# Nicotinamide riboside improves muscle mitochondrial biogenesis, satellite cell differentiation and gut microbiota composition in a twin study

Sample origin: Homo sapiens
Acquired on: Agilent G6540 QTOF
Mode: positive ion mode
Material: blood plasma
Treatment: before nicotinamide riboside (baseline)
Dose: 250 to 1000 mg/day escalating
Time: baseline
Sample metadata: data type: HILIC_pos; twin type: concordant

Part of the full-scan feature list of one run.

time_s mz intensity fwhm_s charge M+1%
267 484.407 4.6e2 3 - -
267 173.077 4.0e2 7 - -
268 322.284 6.0e2 6 - -
268 199.129 5.8e2 9 - -
268 242.221 5.7e2 9 - -
268 289.293 3.8e2 4 - -
269 382.379 1.0e3 11 - -
269 225.126 7.1e2 5 - -
269 158.154 6.7e2 18 - -
269 708.499 6.0e2 3 - -
269 243.207 4.5e2 12 - -
269 181.169 4.5e2 21 - -
269 363.313 4.1e2 2 - -
269 120.082 7.4e2 5 - -
269 209.138 6.7e2 6 - -
269 422.342 4.3e2 4 - -
270 263.139 1.2e3 2 - -
270 359.124 6.5e2 22 - -
270 327.201 4.3e2 6 - -
271 105.954 1.2e3 20 - -
271 157.133 7.3e2 4 - -
271 237.170 7.2e2 15 - -
271 171.150 6.0e2 17 - -
271 453.392 5.2e2 16 - -
271 283.176 4.0e2 10 - -
272 227.175 1.1e3 12 - -
272 384.346 9.3e2 18 - -
272 142.098 7.3e2 20 - -
272 256.174 6.0e2 13 - -
272 392.291 5.3e2 7 - -
272 114.091 4.8e2 15 - -
272 145.075 6.0e2 5 - -
272 483.174 5.9e2 2 - -
272 378.327 5.4e2 7 - -
272 312.160 4.4e2 10 - -
272 364.144 4.1e2 5 - -
272 422.350 4.0e2 5 - -
272 325.203 4.0e2 3 - -
272 225.130 4.0e2 4 - -
273 160.037 1.2e3 3 - -
273 794.545 9.3e2 5 - -
273 408.178 7.7e2 9 - -
273 237.233 4.8e2 7 - -
274 168.123 1.2e3 16 - -
274 226.157 7.8e2 7 - -
274 364.337 7.5e2 2 - -
274 59.060 5.5e2 7 - -
274 69.070 5.5e2 3 - -
274 150.113 4.4e2 5 - -
274 257.223 4.0e2 9 - -
274 103.955 1.8e3 45 - -
274 251.183 9.4e2 4 - -
274 180.049 8.6e2 7 - -
274 223.154 7.3e2 10 - -
274 244.191 7.1e2 9 - -
274 430.161 5.2e2 7 - -
274 628.492 4.3e2 4 - -
274 375.099 4.2e2 7 - -
274 208.133 3.9e2 9 - -
275 243.287 6.4e2 14 - -
275 312.325 5.9e2 10 - -
275 234.219 4.3e2 6 - -
275 600.465 8.8e2 18 - -
275 497.418 6.0e2 5 - -
275 372.274 5.3e2 8 - -
276 339.343 1.2e3 9 - -
276 469.392 5.1e2 21 - -
276 262.253 4.8e2 7 - -
276 322.285 4.1e2 6 - -
276 288.228 4.1e2 12 - -
277 224.129 1.3e3 16 - -
277 316.321 7.1e2 7 - -
277 565.560 5.5e2 6 - -
277 116.070 4.6e2 5 - -
277 251.187 5.6e2 4 - -
277 435.320 5.2e2 7 - -
277 222.112 4.7e2 9 - -
277 672.519 4.0e2 13 - -
278 391.284 1.4e3 11 - -
278 179.127 6.2e2 4 - -
278 145.098 4.8e2 4 - -
278 111.092 4.6e2 6 - -
278 644.488 3.9e2 7 - -
278 130.050 7.6e2 4 - -
278 336.313 7.4e2 15 - -
278 322.281 4.0e2 5 - -
279 158.067 1.9e3 10 - -
279 241.154 1.1e3 10 - -
279 210.160 7.3e2 12 - -
279 469.388 7.2e2 8 - -
279 707.489 7.1e2 7 - -
279 272.231 5.0e2 4 - -
279 174.123 4.6e2 7 - -
279 628.499 3.9e2 4 - -
280 382.379 8.9e2 5 - -
280 199.129 6.0e2 7 - -
280 428.382 5.5e2 5 - -
280 237.232 4.9e2 3 - -
281 173.078 1.9e3 3 - -
281 413.265 9.0e2 2 - -
281 608.876 8.3e2 2 - -
282 1280.749 1.7e3 9 - -
282 1586.692 2.2e3 9 - -
282 1179.773 1.1e3 10 - -
282 1348.733 8.9e2 3 - -
282 413.323 6.9e2 9 - -
282 106.045 4.5e2 8 - -
282 501.375 4.4e2 6 - -
282 976.806 4.2e2 8 - -
283 907.826 9.4e2 10 1 52
283 54.924 5.9e2 7 - -
283 1553.204 5.3e2 7 - -
283 975.312 4.8e2 7 - -
283 304.100 1.9e3 4 - -
284 132.003 2.3e3 6 - -
284 872.830 9.5e2 10 2 53
284 487.359 7.2e2 7 1 34
284 531.383 6.4e2 6 - -
284 1519.715 6.0e2 10 - -
284 160.968 4.0e2 4 - -
285 975.811 1.2e3 10 - -
285 457.348 8.3e2 6 - -
285 1145.278 6.3e2 9 - -
285 385.291 5.4e2 8 - -
285 1044.800 5.3e2 9 - -
285 399.306 1.4e3 9 - -
285 771.850 9.9e2 10 - -
285 635.879 9.2e2 4 1 52
285 703.864 8.9e2 10 - -
285 1213.263 7.1e2 9 - -
285 500.904 3.9e2 7 - -
286 140.068 2.0e3 12 - -
286 261.129 6.7e2 7 - -
286 251.136 4.3e2 9 - -
286 1212.764 1.3e3 9 - -
286 443.332 1.2e3 9 - -
286 1416.724 1.1e3 9 1 35
286 355.281 8.2e2 11 - -
286 77.072 4.2e2 6 - -
286 575.408 3.9e2 8 - -
286 561.396 3.9e2 10 - -
287 1348.738 1.2e3 7 - -
287 1484.714 8.4e2 9 1 50
287 1111.286 6.8e2 8 2 160
287 473.345 6.4e2 9 - -
287 1315.243 6.4e2 9 - -
287 1179.272 5.5e2 7 - -
287 1587.196 5.5e2 8 2 122
287 1519.208 5.5e2 8 2 151
287 941.320 5.3e2 7 - -
287 400.308 5.2e2 7 - -
287 1077.291 5.0e2 9 2 80
287 1383.233 4.8e2 8 2 181
287 1485.208 4.1e2 4 2 103
287 568.895 4.1e2 6 - -
288 1008.803 1.3e3 10 1 30
288 1144.776 1.2e3 10 - -
288 1552.701 8.3e2 8 - -
288 429.316 6.5e2 9 - -
288 1417.231 6.5e2 7 - -
288 317.193 6.4e2 8 - -
288 1451.214 6.2e2 9 2 151
288 210.160 6.1e2 7 - -
288 1281.748 4.0e2 10 - -
288 1518.706 2.2e3 10 1 37
288 940.815 1.7e3 9 - -
288 1076.791 1.2e3 10 1 33
288 1316.751 6.5e2 9 - -
288 1281.250 6.3e2 11 - -
288 369.297 5.4e2 11 - -
288 311.253 5.4e2 7 - -
288 1009.299 5.0e2 9 2 76
288 359.125 4.1e2 10 - -
289 217.104 1.6e3 12 - -
289 1247.257 5.7e2 9 2 157
289 245.135 5.6e2 10 - -
289 1043.292 5.3e2 9 2 154
289 1309.731 4.4e2 3 - -
289 704.865 4.1e2 10 - -
289 273.167 5.2e2 8 - -
289 1241.742 4.2e2 4 - -
289 1248.761 4.0e2 10 - -
290 540.887 9.7e2 4 - -
290 138.055 8.5e2 6 - -
290 204.126 7.0e2 4 - -
290 1236.731 5.5e2 8 1 33
290 1508.678 4.4e2 3 - -
290 1084.789 4.4e2 6 - -
290 1576.661 3.9e2 7 - -
291 1372.702 5.8e2 6 - -
291 1220.758 4.4e2 6 - -
291 830.803 4.2e2 10 - -
291 615.487 4.0e2 8 - -
291 173.078 2.3e3 21 - -
291 105.954 8.3e2 9 - -
291 360.323 8.2e2 7 - -
291 948.809 7.4e2 6 - -
291 215.125 7.0e2 7 - -
291 239.148 6.1e2 4 - -
291 450.318 5.7e2 12 - -
291 256.175 5.5e2 7 - -
291 1168.742 5.5e2 10 - -
291 1440.700 5.1e2 5 - -
291 1304.714 4.7e2 5 - -
291 237.167 4.6e2 5 - -
291 1152.770 4.5e2 7 - -
291 880.817 4.4e2 7 - -
292 408.367 1.5e3 42 - -
292 608.874 1.4e3 10 - -
292 556.856 1.1e3 11 - -
292 896.792 8.8e2 10 - -
292 204.122 6.6e2 12 - -
292 223.151 6.1e2 5 - -
292 1032.765 5.7e2 10 - -
292 744.847 4.9e2 5 - -
292 123.055 4.9e2 6 - -
292 1016.791 4.9e2 10 - -
293 142.097 6.6e2 10 - -
293 259.152 5.5e2 23 - -
293 1100.762 4.5e2 10 - -
293 666.377 4.1e2 3 - -
293 201.109 4.0e2 7 - -
293 194.022 2.0e3 3 - -
293 133.032 1.7e3 2 - -
293 329.996 1.5e3 2 - -
293 182.080 1.3e3 2 - -
293 533.956 1.1e3 3 - -
293 104.052 1.0e3 3 - -
293 669.931 8.8e2 2 - -
293 601.945 8.3e2 2 - -
293 212.143 8.0e2 10 - -
293 873.893 7.5e2 4 - -
293 805.898 6.7e2 2 - -
293 941.877 6.4e2 2 - -
293 685.431 5.4e2 14 - -
294 465.968 9.9e2 3 - -
294 143.117 6.8e2 11 - -
294 737.917 6.7e2 2 - -
294 156.041 4.4e2 6 - -
294 472.902 4.0e2 5 - -
294 144.102 1.7e3 4 - -
294 658.506 6.5e2 11 - -
294 266.222 4.5e2 20 - -
295 230.157 1.4e3 10 - -
295 468.388 1.3e3 35 - -
295 760.819 1.0e3 11 - -
295 692.829 9.6e2 11 - -
295 288.288 8.5e2 12 - -
295 964.780 7.5e2 10 - -
295 223.216 4.0e2 8 - -
296 584.469 8.2e2 13 - -
296 559.512 5.8e2 6 - -
296 90.935 4.9e2 12 - -
296 490.867 4.9e2 11 - -
296 626.842 4.3e2 7 - -
296 181.134 4.3e2 6 - -
296 333.299 4.2e2 12 - -
296 103.955 1.6e3 7 - -
296 310.310 1.3e3 32 - -
296 488.870 1.2e3 11 - -
296 624.844 9.8e2 12 - -
296 227.176 5.1e2 7 - -
296 139.051 4.9e2 6 - -
296 762.814 4.1e2 9 - -
296 886.761 4.0e2 4 - -
297 828.803 1.0e3 10 - -
297 694.826 4.1e2 10 - -
297 141.101 3.8e2 10 - -
297 499.898 3.8e2 9 - -
297 216.922 2.4e3 9 - -
297 483.407 8.5e2 7 - -
297 218.917 7.5e2 9 - -
297 527.432 6.7e2 20 - -
297 750.791 4.2e2 6 - -
298 352.896 9.3e2 10 - -
298 336.307 8.4e2 5 - -
298 395.354 6.6e2 10 - -
298 422.879 6.3e2 11 - -
298 497.421 4.6e2 16 - -
299 284.294 1.1e3 20 - -
299 284.909 9.2e2 6 - -
299 364.340 8.1e2 16 - -
299 114.055 7.2e2 3 - -
299 242.222 5.5e2 18 - -
299 316.320 4.9e2 20 - -
299 242.159 4.4e2 4 - -
299 354.894 3.9e2 5 - -
299 420.883 1.2e3 7 - -
299 250.178 1.0e3 7 - -
299 226.158 7.7e2 15 - -
299 122.054 4.3e2 15 - -
299 435.321 4.2e2 6 - -
300 146.980 2.3e3 14 - -
300 136.110 5.3e2 7 - -
300 209.136 4.3e2 13 - -
301 482.404 2.2e3 125 - -
301 526.430 1.9e3 114 - -
301 484.945 6.7e2 3 - -
301 312.237 4.3e2 5 - -
302 234.980 1.0e3 5 - -
302 615.485 4.6e2 9 - -
302 728.988 4.0e2 2 - -
302 280.987 2.4e3 5 - -
302 178.086 1.9e3 3 - -
302 157.133 6.1e2 4 - -
302 560.961 5.9e2 3 - -
302 538.983 5.6e2 4 - -
303 761.044 2.5e3 2 - -
303 259.004 2.2e3 4 - -
303 224.129 1.7e3 6 - -
303 571.033 1.5e3 2 - -
303 381.026 1.3e3 2 - -
303 396.037 1.0e3 2 - -
303 382.378 9.9e2 12 - -
303 169.035 8.7e2 2 - -
303 470.994 8.4e2 4 - -
303 513.415 5.7e2 25 - -
303 618.381 5.2e2 2 - -
303 195.186 4.0e2 4 - -
304 460.966 6.8e2 2 - -
304 156.076 6.8e2 3 - -
304 227.171 6.3e2 16 - -
304 210.159 4.4e2 10 - -
304 150.112 3.8e2 9 - -
304 348.973 1.3e3 5 - -
304 496.418 1.1e3 47 - -
304 270.957 8.7e2 5 - -
304 702.531 3.9e2 16 - -
305 338.340 1.9e3 13 - -
305 570.456 1.5e3 82 - -
305 512.413 1.2e3 37 - -
305 158.068 9.0e2 7 - -
305 157.095 4.3e2 3 - -
305 541.448 4.2e2 7 - -
305 409.368 4.2e2 20 - -
305 435.318 3.9e2 4 - -
305 438.378 2.5e3 152 1 38
305 241.154 2.3e3 22 - -
305 707.488 5.5e2 15 - -
305 498.396 3.8e2 4 - -
306 180.049 2.5e3 4 - -
306 284.909 6.5e2 10 - -
306 114.056 5.3e2 5 - -
307 394.352 2.3e3 132 - -
307 140.068 1.8e3 6 - -
307 228.195 8.6e2 8 - -
307 362.925 5.9e2 15 - -
307 312.324 4.1e2 10 - -
307 55.054 1.4e3 3 - -
307 298.024 1.1e3 3 - -
307 682.371 8.0e2 2 - -
307 130.087 6.8e2 2 - -
307 192.060 5.7e2 3 - -
307 196.022 4.2e2 10 - -
307 244.191 4.1e2 9 - -
307 230.036 3.8e2 2 - -
308 103.039 1.1e3 4 - -
308 469.392 5.1e2 13 - -
308 425.364 5.0e2 31 - -
308 296.009 2.4e3 3 - -
308 228.022 1.4e3 3 - -
308 154.026 1.4e3 4 - -
308 60.081 1.3e3 5 - -
308 433.053 1.1e3 2 - -
308 125.020 1.0e3 3 - -
308 363.996 1.0e3 4 - -
308 174.123 8.5e2 12 - -
308 217.992 8.5e2 3 - -
309 430.160 1.5e3 6 1 29
309 359.123 1.2e3 5 - -
309 501.197 5.1e2 3 - -
310 497.423 4.4e2 13 - -
310 160.108 8.5e2 3 - -
310 386.123 4.3e2 7 - -
311 119.016 1.9e3 3 - -
311 136.042 1.7e3 3 - -
311 377.324 8.4e2 18 - -
311 322.284 6.5e2 35 - -
311 592.362 5.2e2 3 - -
311 168.123 1.0e3 53 - -
311 223.153 9.2e2 9 - -
311 707.487 7.8e2 6 1 49
311 145.096 5.2e2 12 - -
311 384.346 5.0e2 8 - -
311 170.128 3.9e2 6 - -
312 237.169 8.4e2 38 - -
312 382.378 8.2e2 5 - -
312 272.233 6.0e2 4 - -
312 453.396 4.4e2 25 - -
312 679.509 4.2e2 18 - -
312 212.174 3.9e2 4 - -
313 215.138 1.2e3 7 - -
313 227.175 5.6e2 9 - -
313 139.049 4.3e2 4 - -
313 428.382 4.2e2 4 - -
313 156.948 3.9e2 12 - -
313 435.324 3.8e2 10 - -
313 217.105 5.8e2 16 - -
314 226.159 8.8e2 14 - -
314 209.138 7.4e2 4 - -
